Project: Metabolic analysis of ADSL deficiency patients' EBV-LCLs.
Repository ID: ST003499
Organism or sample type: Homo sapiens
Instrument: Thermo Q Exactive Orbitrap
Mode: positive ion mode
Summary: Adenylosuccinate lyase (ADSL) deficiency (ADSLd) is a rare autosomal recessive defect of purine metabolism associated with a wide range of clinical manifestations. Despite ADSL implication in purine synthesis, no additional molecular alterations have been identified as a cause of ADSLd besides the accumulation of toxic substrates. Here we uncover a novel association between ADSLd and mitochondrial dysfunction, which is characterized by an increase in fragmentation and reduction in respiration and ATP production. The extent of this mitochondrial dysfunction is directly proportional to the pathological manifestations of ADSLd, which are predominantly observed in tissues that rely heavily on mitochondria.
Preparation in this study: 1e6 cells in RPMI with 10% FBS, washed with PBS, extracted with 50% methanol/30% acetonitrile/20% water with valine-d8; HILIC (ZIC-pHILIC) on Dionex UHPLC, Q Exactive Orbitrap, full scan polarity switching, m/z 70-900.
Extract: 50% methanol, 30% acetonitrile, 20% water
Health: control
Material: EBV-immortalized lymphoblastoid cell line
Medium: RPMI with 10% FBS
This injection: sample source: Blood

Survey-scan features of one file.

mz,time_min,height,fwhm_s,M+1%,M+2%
828.589,16.43,8.6e4,64,-,-
264.159,16.45,8.9e4,270,-,-
252.159,16.47,7.8e4,118,-,-
157.029,16.51,1.9e5,249,-,-
98.984,16.54,3.7e5,6,-,-
129.139,16.54,9.2e4,122,-,-
260.880,16.56,1.2e5,103,-,-
155.054,16.56,8.1e4,109,-,-
237.170,16.58,8.7e4,127,-,-
98.984,16.60,4.0e5,14,-,-
226.068,16.60,1.4e5,122,-,-
212.063,16.60,9.5e4,29,-,-
405.200,16.64,2.2e5,118,-,-
183.102,16.64,1.2e5,383,-,-
162.984,16.66,1.4e5,251,-,-
372.186,16.66,8.4e4,164,-,-
140.071,16.70,9.8e4,14,-,-
242.158,16.73,9.6e4,254,-,-
241.155,16.79,5.4e5,402,-,-
113.071,16.81,8.8e4,255,-,-
228.084,16.83,1.1e5,118,-,-
125.038,16.83,1.1e5,123,-,-
709.647,16.85,1.1e5,24,-,-
130.967,16.85,9.9e4,98,-,-
98.984,16.87,3.8e5,8,-,-
391.284,16.89,1.9e5,389,-,-
181.122,16.92,1.0e5,128,-,-
140.070,16.92,8.7e4,10,-,-
179.107,16.94,1.1e5,128,-,-
140.070,16.96,1.0e5,18,-,-
218.110,16.98,1.3e5,273,-,-
98.984,17.02,4.0e5,8,-,-
124.041,17.06,9.3e4,51,-,-
88.076,17.11,8.8e5,126,-,-
156.102,17.11,1.5e5,388,-,-
236.113,17.11,1.5e5,205,-,-
244.079,17.11,8.5e4,116,-,-
244.191,17.11,7.9e4,55,-,-
97.991,17.13,6.2e5,299,-,-
98.984,17.15,3.8e5,9,-,-
212.086,17.15,2.0e5,122,-,-
621.569,17.15,1.0e5,18,-,-
98.984,17.23,4.2e5,5,-,-
197.117,17.23,1.4e5,260,-,-
250.051,17.26,5.8e5,107,-,-
276.196,17.26,2.8e5,392,22,-
348.029,17.32,1.4e5,270,-,-
226.107,17.32,8.1e4,135,-,-
254.994,17.34,7.9e4,100,-,-
710.507,17.34,7.9e4,28,-,-
98.984,17.36,4.2e5,13,-,-
118.082,17.36,8.2e4,10,-,-
173.081,17.38,1.2e5,56,-,-
225.148,17.38,8.5e4,123,-,-
306.254,17.49,8.7e4,165,-,-
212.106,17.53,1.8e5,43,-,-
167.082,17.53,1.0e5,25,-,-
98.984,17.57,4.1e5,8,-,-
828.590,17.59,8.0e4,6,-,-
143.040,17.66,2.0e5,130,-,-
140.071,17.68,8.7e4,34,-,-
98.984,17.79,3.7e5,13,-,-
122.006,17.85,9.1e4,21,-,-
96.957,17.87,1.3e5,47,-,-
167.079,17.87,8.6e4,38,-,-
98.984,17.91,3.5e5,14,-,-
137.984,17.93,3.4e5,90,-,-
88.076,17.95,6.7e5,11,-,-
128.937,17.97,4.3e5,5,-,-
128.912,17.97,1.8e5,8,-,-
349.183,17.97,1.2e5,26,-,-
120.972,17.97,1.2e5,20,-,-
352.984,17.97,1.0e5,20,-,-
256.059,18.00,2.8e5,18,-,-
350.987,18.00,2.6e5,29,-,-
166.975,18.00,2.3e5,15,-,-
261.131,18.00,1.3e5,30,-,-
296.051,18.00,1.3e5,9,-,-
484.895,18.00,8.2e4,20,-,-
202.922,18.02,7.9e5,24,-,-
215.125,18.02,5.0e5,33,-,-
268.893,18.02,3.8e5,24,-,-
348.990,18.02,3.0e5,26,-,-
168.938,18.02,1.7e5,8,-,-
305.157,18.02,1.2e5,29,-,-
414.850,18.02,1.2e5,15,-,-
257.136,18.02,9.8e4,19,-,-
243.120,18.02,9.6e4,33,-,-
201.110,18.02,9.2e4,21,-,-
271.152,18.02,8.8e4,26,-,-
780.800,18.02,8.0e4,7,-,-
273.167,18.04,2.9e5,35,-,-
152.948,18.04,1.8e5,21,-,-
140.068,18.04,1.6e5,28,-,-
274.895,18.04,1.1e5,15,-,-
128.924,18.04,9.3e4,7,-,-
128.928,18.04,8.9e4,8,-,-
239.089,18.06,5.0e5,26,-,-
128.994,18.06,3.5e5,14,-,-
128.961,18.06,3.5e5,13,-,-
592.803,18.06,2.1e5,9,-,-
760.792,18.06,1.6e5,11,-,-
128.911,18.06,1.5e5,13,-,-
727.820,18.06,1.1e5,9,-,-
236.933,18.06,1.0e5,13,-,-
663.847,18.06,1.0e5,9,-,-
654.829,18.08,8.6e5,13,8,-
800.812,18.08,8.0e5,11,13,-
314.903,18.08,8.0e5,14,-,-
212.033,18.08,8.0e5,16,-,-
508.847,18.08,7.8e5,13,-,-
778.830,18.08,7.2e5,11,-,-
128.939,18.08,7.1e5,11,-,-
552.811,18.08,6.9e5,11,-,-
209.973,18.08,5.5e5,15,-,-
614.811,18.08,3.8e5,10,-,-
186.957,18.08,3.3e5,16,-,-
822.793,18.08,3.2e5,13,-,-
136.950,18.08,3.0e5,27,-,-
168.939,18.08,2.9e5,18,-,-
862.812,18.08,2.9e5,11,-,-
308.886,18.08,2.7e5,19,-,-
128.942,18.08,2.6e5,9,-,-
186.912,18.08,2.6e5,15,-,-
128.934,18.08,2.6e5,11,-,-
398.885,18.08,2.3e5,14,-,-
658.774,18.08,1.8e5,13,-,-
842.801,18.08,1.7e5,6,-,-
782.774,18.08,1.6e5,13,-,-
227.125,18.08,1.5e5,23,-,-
142.967,18.08,1.4e5,11,-,-
758.819,18.08,1.3e5,10,-,-
199.094,18.08,1.3e5,20,-,-
234.902,18.08,1.2e5,10,-,-
705.838,18.08,1.1e5,6,-,-
844.774,18.08,1.1e5,7,-,-
621.856,18.08,1.1e5,6,-,-
168.925,18.08,9.6e4,7,-,-
292.921,18.08,9.4e4,9,-,-
486.838,18.10,8.4e5,11,-,-
592.829,18.10,7.0e5,11,-,-
676.811,18.10,5.1e5,11,-,-
530.829,18.10,5.0e5,11,-,-
738.812,18.10,4.5e5,11,-,-
884.795,18.10,4.4e5,13,-,-
420.867,18.10,4.2e5,11,-,-
185.115,18.10,3.7e5,19,-,-
698.793,18.10,3.6e5,9,-,-
354.895,18.10,3.5e5,14,-,-
636.793,18.10,3.5e5,10,-,-
157.084,18.10,3.5e5,18,-,-
104.008,18.10,3.5e5,19,-,-
102.974,18.10,2.2e5,11,-,-
685.828,18.10,1.9e5,7,-,-
374.857,18.10,1.8e5,18,-,-
720.774,18.10,1.7e5,9,-,-
252.025,18.10,1.4e5,14,-,-
643.837,18.10,1.2e5,8,-,-
804.757,18.10,1.2e5,10,-,-
590.856,18.10,1.1e5,7,-,-
350.230,18.10,1.0e5,34,-,-
302.905,18.10,1.0e5,11,-,-
826.738,18.10,9.0e4,10,-,-
674.837,18.12,1.5e5,14,-,-
242.914,18.12,1.4e5,24,-,-
169.980,18.14,8.4e5,16,-,-
147.998,18.14,6.2e5,18,-,-
203.956,18.14,3.5e5,30,-,-
173.078,18.14,3.4e5,24,-,-
162.929,18.14,3.0e5,30,-,-
98.984,18.14,3.0e5,18,-,-
226.904,18.14,2.5e5,19,-,-
186.944,18.14,2.4e5,25,-,-
229.141,18.14,2.0e5,23,-,-
310.207,18.14,1.8e5,28,-,-
226.936,18.14,1.7e5,20,-,-
528.887,18.14,1.6e5,13,-,-
266.897,18.14,1.6e5,15,-,-
292.908,18.14,1.4e5,20,-,-
393.209,18.14,1.1e5,23,-,-
253.962,18.14,1.1e5,16,-,-
717.832,18.14,1.1e5,15,-,-
213.109,18.14,1.0e5,30,-,-
171.099,18.14,9.8e4,19,-,-
78.956,18.16,9.2e5,6,-,-
648.821,18.16,2.7e5,10,-,-
140.972,18.16,2.4e5,29,-,-
359.922,18.16,1.4e5,11,-,-
180.964,18.16,1.3e5,21,-,-
190.954,18.16,1.3e5,10,-,-
144.921,18.16,1.3e5,10,-,-
608.802,18.16,1.1e5,10,-,-
502.813,18.16,1.1e5,9,-,-
466.887,18.16,9.2e4,14,-,-
128.949,18.18,7.6e5,5,-,-
564.839,18.18,4.3e5,9,-,-
462.820,18.18,3.1e5,9,-,-
440.839,18.18,2.8e5,11,-,-
732.803,18.18,2.0e5,11,-,-
568.784,18.18,1.3e5,9,-,-
524.821,18.18,1.2e5,9,-,-
816.785,18.18,1.2e5,8,-,-
754.784,18.18,9.8e4,5,-,-
692.783,18.18,9.2e4,8,-,-
206.943,18.18,8.3e4,13,-,-
356.856,18.21,8.9e5,11,-,-
396.874,18.21,8.7e5,10,-,-
418.857,18.21,5.1e5,10,-,-
480.857,18.21,4.9e5,10,-,-
396.848,18.21,4.4e5,11,-,-
502.839,18.21,3.1e5,10,-,-
228.007,18.21,2.2e5,14,-,-
586.821,18.21,1.9e5,10,-,-
670.802,18.21,1.8e5,8,-,-
710.822,18.21,1.6e5,11,-,-
330.877,18.21,1.2e5,8,-,-
336.871,18.21,1.0e5,10,-,-
794.803,18.21,9.6e4,6,-,-
398.873,18.21,9.1e4,11,-,-
542.857,18.23,6.7e5,10,-,-
374.893,18.23,3.1e5,11,-,-
458.875,18.23,2.1e5,10,-,-
626.839,18.23,2.0e5,11,-,-
292.882,18.23,1.6e5,10,-,-
144.945,18.23,9.4e4,13,-,-
602.794,18.23,7.9e4,5,-,-
268.902,18.25,8.7e5,11,-,-
224.912,18.25,6.8e5,11,-,-
228.910,18.25,6.7e5,11,-,-
558.831,18.25,2.9e5,8,-,-
434.831,18.25,1.7e5,9,-,-
284.867,18.25,1.4e5,10,-,-
580.813,18.25,1.4e5,8,-,-
664.795,18.25,1.3e5,8,-,-
518.812,18.25,1.2e5,6,-,-
478.793,18.25,8.3e4,5,-,-
456.813,18.25,8.3e4,8,-,-
306.858,18.27,7.8e5,9,-,-
350.848,18.27,5.8e5,9,-,-
372.830,18.27,3.3e5,8,-,-
290.910,18.27,2.4e5,11,-,-
412.823,18.27,1.9e5,9,-,-
496.831,18.27,1.7e5,8,-,-
308.856,18.27,1.2e5,5,-,-
84.911,18.27,1.0e5,16,-,-
352.846,18.27,1.0e5,6,-,-
474.849,18.27,9.0e4,8,-,-
328.866,18.29,6.5e5,10,-,-
412.848,18.29,3.6e5,9,-,-
268.864,18.29,2.9e5,10,-,-
284.876,18.29,2.7e5,11,-,-
218.896,18.29,2.4e5,11,-,-
180.904,18.29,1.6e5,10,-,-
240.886,18.29,1.2e5,10,-,-
428.796,18.29,8.3e4,6,-,-
202.892,18.31,4.7e5,13,-,-
122.946,18.31,3.7e5,16,-,-
80.954,18.31,3.1e5,15,-,-
574.805,18.31,1.7e5,8,-,-
144.910,18.31,1.2e5,8,-,-
512.805,18.31,1.1e5,9,-,-
160.908,18.31,1.1e5,14,-,-
324.830,18.31,9.8e4,10,-,-
300.841,18.31,9.5e4,19,-,-
450.804,18.31,9.2e4,10,-,-
390.867,18.31,9.2e4,9,-,-
596.787,18.31,8.5e4,8,-,-
330.864,18.31,8.5e4,9,-,-
322.832,18.33,3.9e5,10,-,-
366.822,18.33,3.0e5,10,-,-
428.822,18.33,2.1e5,10,-,-
388.804,18.33,1.4e5,8,-,-
612.760,18.33,1.1e5,6,-,-
490.823,18.33,8.5e4,11,-,-
709.792,18.33,8.2e4,9,-,-
528.779,18.33,8.0e4,13,-,-
244.884,18.35,4.1e5,11,-,-
284.838,18.35,3.2e5,11,-,-
306.884,18.35,1.5e5,11,-,-
590.779,18.35,1.3e5,13,-,-
219.930,18.35,1.2e5,22,-,-
346.838,18.35,1.1e5,11,-,-
406.840,18.35,1.1e5,8,-,-
260.858,18.37,6.0e5,11,-,-
344.840,18.37,4.3e5,13,-,-
79.990,18.37,2.2e5,17,-,-
444.796,18.37,2.0e5,13,-,-
262.856,18.37,1.4e5,10,-,-
178.903,18.37,1.4e5,23,-,-
198.923,18.37,1.3e5,22,-,-
158.922,18.37,7.9e4,23,-,-
298.814,18.40,8.4e5,11,-,-
360.814,18.40,3.8e5,11,-,-
218.866,18.40,3.8e5,11,-,-
252.049,18.40,3.5e5,23,-,-
382.796,18.40,2.1e5,11,-,-
338.806,18.40,1.9e5,10,-,-
322.858,18.40,1.8e5,13,-,-
156.042,18.40,1.7e5,24,-,-
278.830,18.40,1.4e5,9,-,-
231.099,18.40,1.1e5,18,-,-
362.812,18.40,1.1e5,10,-,-
606.753,18.40,1.0e5,10,-,-
156.946,18.40,1.0e5,23,-,-
196.878,18.40,9.4e4,15,-,-
422.814,18.40,8.9e4,10,-,-
164.898,18.40,8.6e4,14,-,-
316.785,18.40,8.0e4,8,-,-
112.931,18.40,8.0e4,14,-,-
276.832,18.42,4.1e5,9,-,-
232.842,18.42,3.6e5,10,-,-
138.920,18.42,3.4e5,13,-,-
243.981,18.42,2.8e5,19,-,-
300.812,18.42,2.5e5,9,-,-
194.877,18.42,1.7e5,14,-,-
338.832,18.42,1.6e5,9,-,-
376.788,18.42,1.6e5,8,-,-
180.872,18.42,1.4e5,10,-,-
460.770,18.42,1.4e5,10,-,-
174.896,18.42,9.7e4,13,-,-
398.770,18.42,9.6e4,9,-,-
288.007,18.42,8.5e4,17,-,-
316.815,18.42,7.9e4,11,-,-
232.040,18.44,3.7e5,22,-,-
364.964,18.44,3.7e5,22,-,-
255.063,18.44,2.2e5,22,-,-
314.787,18.44,2.1e5,9,-,-
234.870,18.44,1.8e5,17,-,-
153.958,18.44,1.7e5,17,-,-
234.840,18.44,9.6e4,9,-,-
317.115,18.44,9.5e4,22,-,-
354.780,18.44,8.7e4,8,-,-
622.727,18.44,8.6e4,9,-,-
242.043,18.44,8.5e4,27,-,-
325.178,18.46,8.2e5,20,19,-
277.095,18.46,4.8e5,22,-,-
366.961,18.46,3.8e5,22,12,33
250.843,18.46,9.4e4,11,-,-
421.174,18.48,1.3e5,29,-,-
98.984,18.52,3.0e5,9,-,-
278.098,18.52,8.8e4,19,-,-
117.139,18.52,8.0e4,60,-,-
118.090,18.57,9.5e4,13,-,-
98.984,18.63,3.6e5,5,-,-
268.902,18.63,8.6e4,19,-,-
827.921,18.63,8.6e4,33,-,-
212.087,18.65,1.3e5,33,-,-
334.874,18.67,1.2e5,18,-,-
290.884,18.69,1.8e5,19,-,-
239.089,18.69,1.6e5,68,-,-
139.050,18.69,9.1e4,33,-,-
828.590,18.71,7.8e4,14,-,-
88.076,18.78,7.6e5,129,-,-
147.076,18.80,7.9e4,188,-,-
274.910,18.82,3.6e5,59,-,-
380.900,18.82,1.3e5,64,-,-
340.882,18.84,1.2e5,37,-,-
98.984,18.88,4.0e5,5,-,-
147.984,18.88,9.1e4,148,-,-
710.365,18.88,8.8e4,9,-,-
139.050,18.90,1.0e5,22,-,-
164.981,18.90,9.3e4,159,-,-
526.883,18.90,8.8e4,70,-,-
212.103,18.95,1.3e5,36,-,-
828.256,18.95,1.1e5,15,-,-
149.117,18.97,2.2e5,376,-,-
318.900,18.97,2.1e5,59,-,-
160.181,18.97,1.7e5,147,-,-
167.082,18.97,1.1e5,93,-,-
184.073,18.97,1.1e5,152,-,-
402.882,19.01,1.0e5,47,-,-
98.984,19.03,3.8e5,9,-,-
709.791,19.03,1.4e5,15,-,-
220.178,19.03,7.8e4,66,-,-
98.983,19.07,3.3e5,6,-,-
142.948,19.16,1.6e5,207,-,-
828.256,19.18,1.1e5,37,-,-
87.092,19.20,1.3e5,120,-,-
139.050,19.20,1.0e5,11,-,-
178.107,19.20,7.8e4,133,-,-
98.984,19.22,3.8e5,11,-,-
292.908,19.22,9.8e4,295,-,-
710.077,19.24,1.3e5,36,-,-
828.423,19.29,1.1e5,40,-,-
247.129,19.29,8.3e4,146,-,-
98.984,19.31,3.7e5,5,-,-
828.089,19.31,1.5e5,25,-,-
710.364,19.31,8.9e4,24,-,-
139.050,19.37,1.0e5,9,-,-
203.956,19.44,1.8e5,300,-,-
710.221,19.44,1.1e5,97,-,-
171.102,19.44,8.2e4,54,-,-
98.984,19.48,3.8e5,9,-,-
226.905,19.50,1.2e5,86,-,-
235.137,19.50,8.8e4,183,-,-
146.092,19.50,7.9e4,126,-,-
97.991,19.52,7.8e5,169,-,-
123.040,19.52,6.7e5,170,-,-
212.081,19.52,9.0e4,35,-,-
90.111,19.54,1.0e5,75,-,-
